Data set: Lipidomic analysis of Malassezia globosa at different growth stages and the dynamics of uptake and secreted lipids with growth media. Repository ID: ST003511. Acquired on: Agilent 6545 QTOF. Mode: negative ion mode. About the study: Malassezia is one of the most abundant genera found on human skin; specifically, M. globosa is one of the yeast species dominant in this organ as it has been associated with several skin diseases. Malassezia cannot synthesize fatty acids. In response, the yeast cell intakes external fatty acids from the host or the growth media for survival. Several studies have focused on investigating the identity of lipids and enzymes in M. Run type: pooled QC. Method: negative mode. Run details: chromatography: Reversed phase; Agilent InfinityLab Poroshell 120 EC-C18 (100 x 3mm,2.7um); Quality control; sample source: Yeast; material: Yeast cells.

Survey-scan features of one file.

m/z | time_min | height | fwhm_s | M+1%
136.863 | 12.48 | 1.1e3 | 6 | -
177.017 | 12.53 | 1.2e3 | 8 | -
443.352 | 12.54 | 1.2e3 | 2 | -
161.005 | 12.54 | 1.0e3 | 12 | -
245.028 | 12.55 | 1.1e3 | 1 | -
113.003 | 12.57 | 2.2e3 | 4 | -
182.988 | 12.57 | 1.4e3 | 4 | -
139.007 | 12.59 | 1.1e3 | 5 | -
119.025 | 12.60 | 1.1e3 | 5 | -
190.019 | 12.61 | 1.4e3 | 5 | -
174.024 | 12.62 | 1.7e3 | 2 | -
132.013 | 12.63 | 1.9e3 | 5 | -
156.012 | 12.64 | 1.0e3 | 4 | -
206.015 | 12.64 | 1.0e3 | 2 | -
231.013 | 12.69 | 1.0e3 | 10 | -
156.013 | 12.70 | 1.3e3 | 2 | -
207.010 | 12.70 | 1.0e3 | 6 | -
673.524 | 12.74 | 1.1e3 | 5 | -
170.833 | 12.74 | 1.6e3 | 2 | -
559.330 | 12.74 | 1.5e3 | 10 | -
104.997 | 12.75 | 1.9e3 | 5 | -
218.928 | 12.75 | 1.7e3 | 3 | -
128.998 | 12.75 | 1.2e3 | 12 | -
701.537 | 12.76 | 2.9e3 | 4 | 67
697.504 | 12.76 | 1.5e3 | 4 | -
262.039 | 12.77 | 1.2e3 | 2 | -
335.013 | 12.77 | 1.0e3 | 6 | -
160.009 | 12.79 | 1.2e3 | 2 | -
149.005 | 12.79 | 1.4e3 | 6 | -
143.901 | 12.80 | 2.2e3 | 4 | -
558.332 | 12.80 | 1.2e3 | 6 | -
161.005 | 12.80 | 1.1e3 | 5 | -
247.025 | 12.81 | 1.3e3 | 6 | -
112.007 | 12.84 | 1.6e3 | 2 | -
234.026 | 12.86 | 1.4e3 | 2 | -
235.023 | 12.87 | 1.2e3 | 3 | -
191.016 | 12.87 | 1.5e3 | 11 | -
723.520 | 12.90 | 1.2e3 | 5 | -
699.539 | 12.92 | 1.3e3 | 3 | -
461.310 | 12.93 | 2.1e3 | 4 | -
231.013 | 12.93 | 1.3e3 | 4 | -
415.319 | 12.93 | 1.2e3 | 1 | -
190.019 | 12.95 | 2.0e3 | 10 | -
529.320 | 12.95 | 1.1e3 | 2 | -
156.014 | 12.96 | 1.2e3 | 9 | -
177.016 | 12.96 | 1.2e3 | 8 | -
104.001 | 12.96 | 1.1e3 | 2 | -
232.013 | 12.97 | 2.0e3 | 4 | -
177.002 | 13.00 | 1.1e3 | 6 | -
119.026 | 13.00 | 1.3e3 | 3 | -
161.003 | 13.00 | 1.0e3 | 4 | -
629.517 | 13.05 | 2.4e3 | 5 | 56
219.029 | 13.05 | 1.4e3 | 11 | -
161.006 | 13.07 | 1.2e3 | 2 | -
123.902 | 13.07 | 1.8e3 | 3 | -
139.007 | 13.10 | 1.3e3 | 5 | -
247.024 | 13.10 | 1.5e3 | 10 | -
115.921 | 13.11 | 2.6e3 | 7 | -
246.065 | 13.12 | 1.2e3 | 4 | -
177.001 | 13.15 | 1.1e3 | 14 | -
803.107 | 13.18 | 2.1e3 | 5 | 64
1026.163 | 13.18 | 1.8e3 | 5 | 100
1025.163 | 13.20 | 1.6e3 | 4 | -
132.868 | 13.22 | 2.1e3 | 8 | -
513.329 | 13.22 | 1.5e3 | 5 | -
1033.241 | 13.23 | 2.7e3 | 5 | -
1050.236 | 13.23 | 1.1e3 | 5 | -
160.009 | 13.23 | 1.1e3 | 7 | -
1004.231 | 13.23 | 2.9e3 | 4 | -
1034.240 | 13.25 | 2.4e3 | 4 | 79
935.241 | 13.25 | 1.5e3 | 5 | 90
1032.243 | 13.25 | 1.4e3 | 5 | -
1051.235 | 13.26 | 1.2e3 | 3 | 65
1049.237 | 13.26 | 1.2e3 | 5 | -
979.230 | 13.26 | 1.0e3 | 5 | -
473.402 | 13.27 | 2.5e3 | 5 | 31
460.313 | 13.27 | 1.1e3 | 3 | -
959.240 | 13.33 | 2.0e3 | 5 | 83
190.019 | 13.33 | 1.6e3 | 5 | -
163.004 | 13.33 | 1.2e3 | 5 | -
105.017 | 13.34 | 1.4e3 | 2 | -
1005.241 | 13.35 | 1.1e3 | 7 | -
223.028 | 13.36 | 2.5e3 | 5 | -
1125.253 | 13.36 | 1.2e3 | 5 | 69
1121.258 | 13.37 | 2.6e3 | 5 | 88
806.107 | 13.37 | 1.8e3 | 3 | -
1025.254 | 13.37 | 1.2e3 | 3 | 82
1067.247 | 13.37 | 1.1e3 | 4 | 100
1006.244 | 13.37 | 1.0e3 | 5 | -
1137.253 | 13.37 | 2.2e3 | 4 | 77
1051.251 | 13.37 | 1.7e3 | 5 | 99
1136.254 | 13.37 | 1.2e3 | 4 | -
803.108 | 13.38 | 3.0e3 | 7 | -
1092.247 | 13.38 | 2.7e3 | 4 | -
804.108 | 13.38 | 2.5e3 | 6 | 76
149.008 | 13.38 | 1.8e3 | 4 | -
1120.258 | 13.38 | 1.3e3 | 5 | -
241.058 | 13.38 | 1.1e3 | 3 | -
314.080 | 13.39 | 1.7e3 | 4 | -
172.831 | 13.39 | 1.4e3 | 6 | -
240.061 | 13.39 | 1.2e3 | 4 | -
132.924 | 13.42 | 1.8e3 | 8 | -
192.016 | 13.44 | 1.3e3 | 3 | -
201.056 | 13.44 | 1.1e3 | 5 | -
161.004 | 13.46 | 1.3e3 | 5 | -
155.017 | 13.46 | 1.1e3 | 2 | -
218.929 | 13.46 | 1.5e3 | 6 | -
168.836 | 13.49 | 1.5e3 | 5 | -
148.008 | 13.51 | 1.2e3 | 2 | -
415.320 | 13.51 | 1.1e3 | 1 | -
231.013 | 13.52 | 1.0e3 | 8 | -
982.990 | 13.53 | 3.1e3 | 80 | -
142.925 | 13.54 | 1.1e3 | 3 | -
262.040 | 13.55 | 1.1e3 | 6 | -
246.027 | 13.56 | 1.4e3 | 9 | -
246.065 | 13.57 | 1.1e3 | 6 | -
160.009 | 13.59 | 1.0e3 | 1 | -
247.062 | 13.59 | 1.4e3 | 3 | -
107.025 | 13.59 | 1.0e3 | 14 | -
517.321 | 13.61 | 1.3e3 | 4 | -
230.013 | 13.61 | 1.3e3 | 2 | -
190.019 | 13.62 | 1.4e3 | 2 | -
129.021 | 13.63 | 2.3e3 | 13 | -
186.007 | 13.63 | 2.1e3 | 16 | -
112.007 | 13.66 | 1.2e3 | 6 | -
116.026 | 13.66 | 1.1e3 | 5 | -
235.023 | 13.68 | 1.2e3 | 19 | -
744.141 | 13.73 | 2.6e3 | 4 | -
105.017 | 13.73 | 1.4e3 | 8 | -
745.139 | 13.74 | 2.5e3 | 5 | 54
955.971 | 13.75 | 1.8e3 | 4 | -
916.215 | 13.77 | 1.6e3 | 5 | -
284.269 | 13.77 | 1.0e3 | 9 | -
128.998 | 13.78 | 1.7e3 | 4 | -
914.218 | 13.79 | 1.1e3 | 4 | -
159.021 | 13.79 | 1.2e3 | 7 | -
156.014 | 13.80 | 1.7e3 | 9 | -
123.902 | 13.80 | 1.6e3 | 3 | -
917.213 | 13.80 | 1.3e3 | 6 | -
582.513 | 13.81 | 2.1e3 | 5 | 39
915.215 | 13.81 | 2.0e3 | 6 | -
190.019 | 13.81 | 1.8e3 | 2 | -
187.004 | 13.84 | 3.2e3 | 9 | -
145.049 | 13.85 | 1.1e3 | 1 | -
247.024 | 13.88 | 1.3e3 | 5 | -
1095.858 | 13.88 | 1.3e3 | 5 | 107
1007.900 | 13.90 | 1.6e3 | 5 | -
206.015 | 13.90 | 1.5e3 | 11 | -
207.011 | 13.92 | 1.8e3 | 2 | -
337.207 | 13.92 | 1.1e3 | 8 | -
451.294 | 13.92 | 1.1e3 | 5 | -
245.029 | 13.93 | 1.2e3 | 6 | -
220.029 | 13.94 | 1.0e3 | 5 | -
116.929 | 13.95 | 1.4e3 | 4 | -
177.017 | 13.97 | 1.1e3 | 2 | -
193.012 | 13.99 | 1.0e3 | 5 | -
176.020 | 13.99 | 1.1e3 | 2 | -
246.065 | 14.00 | 1.4e3 | 2 | -
161.005 | 14.00 | 1.2e3 | 7 | -
230.014 | 14.04 | 1.3e3 | 5 | -
233.009 | 14.06 | 2.7e3 | 23 | -
173.010 | 14.06 | 1.2e3 | 7 | -
160.009 | 14.07 | 1.3e3 | 16 | -
489.315 | 14.08 | 2.3e3 | 36 | -
219.049 | 14.09 | 1.1e3 | 6 | -
149.004 | 14.11 | 1.7e3 | 3 | -
744.142 | 14.11 | 1.2e3 | 6 | -
805.984 | 14.12 | 1.3e3 | 7 | -
745.140 | 14.13 | 1.2e3 | 6 | -
201.056 | 14.13 | 1.1e3 | 5 | -
743.142 | 14.14 | 2.0e3 | 4 | -
231.013 | 14.14 | 1.3e3 | 15 | -
159.022 | 14.15 | 1.1e3 | 7 | -
559.474 | 14.15 | 1.1e3 | 5 | -
607.461 | 14.16 | 3.1e3 | 7 | -
112.007 | 14.17 | 1.3e3 | 2 | -
250.022 | 14.17 | 1.0e3 | 5 | -
608.463 | 14.18 | 1.9e3 | 5 | -
218.929 | 14.18 | 1.4e3 | 5 | -
1025.159 | 14.20 | 1.0e3 | 2 | -
1027.162 | 14.23 | 1.6e3 | 5 | 100
234.026 | 14.23 | 1.5e3 | 1 | -
104.021 | 14.23 | 1.1e3 | 3 | -
134.865 | 14.24 | 2.1e3 | 6 | -
1025.164 | 14.24 | 1.7e3 | 5 | -
219.029 | 14.25 | 1.9e3 | 2 | -
1026.164 | 14.26 | 1.6e3 | 5 | -
230.014 | 14.27 | 1.1e3 | 4 | -
248.024 | 14.29 | 2.0e3 | 2 | -
116.929 | 14.30 | 1.4e3 | 3 | -
177.002 | 14.31 | 1.2e3 | 5 | -
658.552 | 14.38 | 2.2e3 | 5 | -
489.316 | 14.40 | 2.3e3 | 17 | -
149.005 | 14.43 | 1.9e3 | 3 | -
132.923 | 14.45 | 1.9e3 | 5 | -
417.323 | 14.46 | 1.9e3 | 13 | -
116.026 | 14.47 | 1.0e3 | 8 | -
142.925 | 14.47 | 1.0e3 | 12 | -
174.024 | 14.48 | 1.6e3 | 7 | -
182.988 | 14.48 | 1.3e3 | 4 | -
104.021 | 14.50 | 1.1e3 | 4 | -
875.147 | 14.51 | 1.1e3 | 5 | -
876.149 | 14.51 | 1.1e3 | 4 | -
1110.258 | 14.53 | 1.3e3 | 5 | 96
1078.250 | 14.53 | 2.8e3 | 5 | -
1106.261 | 14.53 | 1.4e3 | 5 | -
191.016 | 14.53 | 1.4e3 | 4 | -
149.009 | 14.54 | 2.3e3 | 3 | -
877.145 | 14.54 | 1.1e3 | 5 | 58
1107.259 | 14.55 | 2.6e3 | 4 | 105
1211.273 | 14.55 | 2.0e3 | 4 | 97
1198.273 | 14.55 | 1.7e3 | 5 | -
1128.268 | 14.55 | 1.6e3 | 5 | -
1053.250 | 14.55 | 1.4e3 | 4 | 85
1117.264 | 14.55 | 1.2e3 | 5 | -
224.030 | 14.55 | 1.1e3 | 6 | -
1195.276 | 14.55 | 3.1e3 | 4 | -
1009.260 | 14.55 | 2.3e3 | 4 | 83
1091.242 | 14.55 | 1.2e3 | 2 | 68
1101.273 | 14.56 | 1.8e3 | 3 | 54
1123.262 | 14.56 | 1.7e3 | 4 | 105
1141.266 | 14.56 | 1.6e3 | 4 | -
1194.277 | 14.56 | 1.5e3 | 4 | -
1210.274 | 14.56 | 1.4e3 | 4 | -
1182.264 | 14.56 | 1.3e3 | 5 | -
1099.273 | 14.56 | 1.2e3 | 4 | -
241.058 | 14.56 | 1.2e3 | 4 | -
1214.271 | 14.56 | 1.1e3 | 5 | 70
1199.273 | 14.56 | 1.7e3 | 3 | 71
1143.263 | 14.56 | 1.5e3 | 5 | 51
1118.262 | 14.56 | 1.4e3 | 4 | 95
1100.274 | 14.56 | 1.4e3 | 4 | -
1139.266 | 14.56 | 1.2e3 | 3 | 91
1129.268 | 14.56 | 1.1e3 | 4 | 51
1116.264 | 14.56 | 1.1e3 | 6 | -
167.038 | 14.56 | 1.0e3 | 5 | -
1196.275 | 14.57 | 2.6e3 | 5 | 88
240.061 | 14.57 | 2.4e3 | 3 | -
1127.268 | 14.57 | 2.4e3 | 4 | -
1187.270 | 14.57 | 1.1e3 | 3 | 59
1213.272 | 14.58 | 1.5e3 | 5 | -
1142.266 | 14.58 | 1.3e3 | 5 | -
166.042 | 14.58 | 1.2e3 | 4 | -
1183.267 | 14.58 | 1.1e3 | 5 | -
462.313 | 14.60 | 1.2e3 | 2 | -
235.023 | 14.65 | 1.1e3 | 5 | -
129.003 | 14.66 | 1.2e3 | 5 | -
277.036 | 14.66 | 1.1e3 | 3 | -
1032.260 | 14.66 | 1.2e3 | 3 | -
1033.260 | 14.68 | 1.3e3 | 5 | -
1035.258 | 14.68 | 1.2e3 | 6 | 58
201.056 | 14.68 | 1.1e3 | 3 | -
160.010 | 14.69 | 1.4e3 | 2 | -
105.017 | 14.70 | 1.9e3 | 10 | -
560.331 | 14.70 | 1.2e3 | 10 | -
247.024 | 14.70 | 1.2e3 | 22 | -
262.038 | 14.70 | 1.1e3 | 5 | -
245.026 | 14.75 | 1.2e3 | 2 | -
247.063 | 14.76 | 1.6e3 | 2 | -
489.311 | 14.80 | 2.2e3 | 2 | -
116.928 | 14.82 | 1.5e3 | 4 | -
234.026 | 14.85 | 1.3e3 | 15 | -
116.025 | 14.86 | 1.2e3 | 3 | -
875.146 | 14.88 | 1.4e3 | 5 | 82
168.836 | 14.90 | 1.3e3 | 3 | -
175.873 | 14.95 | 1.3e3 | 3 | -
107.025 | 14.96 | 1.1e3 | 1 | -
175.021 | 14.97 | 1.7e3 | 5 | -
502.326 | 14.97 | 1.0e3 | 4 | -
220.028 | 14.99 | 1.3e3 | 10 | -
145.016 | 14.99 | 1.2e3 | 6 | -
207.011 | 15.00 | 1.3e3 | 9 | -
415.321 | 15.00 | 1.1e3 | 7 | -
337.206 | 15.01 | 1.1e3 | 2 | -
230.014 | 15.01 | 1.2e3 | 2 | -
161.005 | 15.04 | 1.3e3 | 13 | -
160.008 | 15.05 | 1.4e3 | 5 | -
156.014 | 15.05 | 1.3e3 | 11 | -
165.041 | 15.08 | 1.1e3 | 9 | -
201.023 | 15.09 | 2.5e3 | 3 | -
103.002 | 15.10 | 2.4e3 | 14 | -
501.325 | 15.10 | 1.2e3 | 6 | -
235.023 | 15.10 | 1.2e3 | 4 | -
109.041 | 15.10 | 1.1e3 | 1 | -
132.867 | 15.11 | 1.7e3 | 5 | -
248.024 | 15.12 | 1.9e3 | 9 | -
249.021 | 15.12 | 1.8e3 | 13 | -
149.004 | 15.12 | 1.7e3 | 4 | -
992.235 | 15.12 | 1.5e3 | 4 | 43
102.005 | 15.12 | 1.3e3 | 5 | -
503.322 | 15.12 | 1.1e3 | 4 | -
417.323 | 15.12 | 1.8e3 | 13 | -
461.332 | 15.12 | 1.2e3 | 9 | -
989.233 | 15.13 | 2.3e3 | 5 | -
337.207 | 15.13 | 1.2e3 | 16 | -
990.234 | 15.14 | 2.4e3 | 4 | 72
112.007 | 15.14 | 1.7e3 | 5 | -
233.029 | 15.14 | 1.0e3 | 13 | -
489.315 | 15.14 | 2.7e3 | 51 | -
206.015 | 15.14 | 1.4e3 | 8 | -
247.024 | 15.14 | 1.4e3 | 17 | -
729.618 | 15.14 | 1.4e3 | 15 | -
231.013 | 15.15 | 1.6e3 | 4 | -
246.065 | 15.15 | 1.2e3 | 16 | -
223.027 | 15.15 | 1.1e3 | 6 | -
239.060 | 15.15 | 1.1e3 | 4 | -
113.003 | 15.15 | 2.1e3 | 7 | -
1175.779 | 15.15 | 1.1e3 | 12 | 91
293.180 | 15.16 | 1.7e3 | 9 | -
451.294 | 15.16 | 1.7e3 | 11 | -
746.615 | 15.16 | 1.4e3 | 9 | 42
232.013 | 15.16 | 2.2e3 | 18 | -
246.027 | 15.16 | 1.9e3 | 4 | -
217.014 | 15.16 | 1.2e3 | 6 | -
186.007 | 15.17 | 2.2e3 | 39 | -
139.007 | 15.17 | 1.6e3 | 5 | -
415.322 | 15.17 | 1.1e3 | 5 | -
190.019 | 15.17 | 1.8e3 | 17 | -
177.001 | 15.17 | 1.5e3 | 6 | -
219.049 | 15.17 | 1.3e3 | 6 | -
147.009 | 15.18 | 2.5e3 | 12 | -
175.021 | 15.18 | 2.0e3 | 4 | -
191.016 | 15.18 | 1.7e3 | 11 | -
118.997 | 15.18 | 1.6e3 | 4 | -
177.016 | 15.19 | 1.1e3 | 4 | -
443.350 | 15.20 | 1.4e3 | 6 | -
189.022 | 15.20 | 1.3e3 | 6 | -
471.382 | 15.20 | 1.1e3 | 8 | -
561.491 | 15.20 | 1.3e3 | 8 | -
265.149 | 15.20 | 1.2e3 | 12 | -
245.029 | 15.21 | 1.1e3 | 20 | -
186.956 | 15.21 | 1.1e3 | 6 | -
1027.162 | 15.21 | 1.7e3 | 8 | -
148.008 | 15.21 | 1.2e3 | 6 | -
218.031 | 15.23 | 1.6e3 | 3 | -
219.049 | 15.24 | 1.3e3 | 9 | -
123.902 | 15.24 | 1.3e3 | 7 | -
1026.164 | 15.25 | 1.6e3 | 10 | -
129.021 | 15.26 | 2.4e3 | 3 | -
1025.163 | 15.28 | 1.8e3 | 8 | -
231.013 | 15.29 | 1.2e3 | 8 | -
1028.162 | 15.29 | 1.1e3 | 10 | -
207.011 | 15.31 | 1.4e3 | 5 | -
132.013 | 15.32 | 2.3e3 | 14 | -
532.320 | 15.35 | 1.4e3 | 20 | -
220.027 | 15.38 | 1.1e3 | 8 | -
173.010 | 15.38 | 1.2e3 | 24 | -
176.019 | 15.40 | 1.1e3 | 5 | -
186.956 | 15.40 | 1.1e3 | 9 | -
190.019 | 15.40 | 1.8e3 | 2 | -
429.285 | 15.42 | 1.1e3 | 8 | -
128.001 | 15.46 | 1.5e3 | 3 | -
149.005 | 15.52 | 1.6e3 | 5 | -
146.012 | 15.55 | 2.0e3 | 3 | -
415.321 | 15.55 | 1.2e3 | 6 | -
247.061 | 15.56 | 1.3e3 | 4 | -
982.990 | 15.58 | 2.7e3 | 38 | -
192.015 | 15.60 | 1.2e3 | 4 | -
1028.190 | 15.61 | 1.2e3 | 5 | 82
160.009 | 15.62 | 1.2e3 | 6 | -
878.145 | 15.62 | 1.1e3 | 6 | 62
1030.190 | 15.63 | 1.3e3 | 4 | -
201.056 | 15.63 | 1.1e3 | 4 | -
875.148 | 15.64 | 2.5e3 | 5 | 81
1173.292 | 15.66 | 1.4e3 | 4 | -
1284.292 | 15.66 | 1.3e3 | 4 | -
1273.290 | 15.66 | 1.3e3 | 5 | 93
1328.290 | 15.66 | 1.2e3 | 4 | 68
1285.291 | 15.67 | 2.0e3 | 5 | 94
1216.284 | 15.67 | 1.7e3 | 4 | 80
1255.277 | 15.67 | 1.2e3 | 4 | 112
1269.295 | 15.67 | 2.5e3 | 4 | 105
1199.289 | 15.67 | 2.2e3 | 4 | 91
224.028 | 15.67 | 1.6e3 | 3 | -
1190.282 | 15.67 | 1.5e3 | 3 | 87
1174.292 | 15.67 | 1.3e3 | 4 | 99
1313.297 | 15.67 | 1.2e3 | 4 | -
1165.263 | 15.67 | 1.1e3 | 5 | 57
1154.281 | 15.67 | 1.1e3 | 3 | 81
241.058 | 15.68 | 1.4e3 | 5 | -
1257.283 | 15.68 | 1.4e3 | 4 | 77
1268.295 | 15.68 | 1.2e3 | 4 | -
240.061 | 15.68 | 2.9e3 | 4 | -
1215.285 | 15.68 | 1.3e3 | 5 | -
1247.282 | 15.68 | 1.1e3 | 5 | 51
1283.294 | 15.68 | 1.1e3 | 4 | -
186.956 | 15.71 | 1.1e3 | 3 | -
109.041 | 15.72 | 1.3e3 | 8 | -
1169.274 | 15.74 | 1.2e3 | 3 | 64
116.026 | 15.75 | 1.0e3 | 23 | -
1197.276 | 15.75 | 1.4e3 | 5 | 86
1181.278 | 15.76 | 2.1e3 | 5 | 113
1152.268 | 15.76 | 2.8e3 | 5 | -
1083.279 | 15.76 | 1.6e3 | 4 | 95
1140.268 | 15.76 | 1.4e3 | 4 | 77
1200.275 | 15.76 | 1.1e3 | 2 | -
1180.280 | 15.77 | 1.3e3 | 5 | -
471.381 | 15.77 | 1.3e3 | 6 | -
1127.269 | 15.77 | 1.3e3 | 5 | 111
155.017 | 15.78 | 1.3e3 | 3 | -
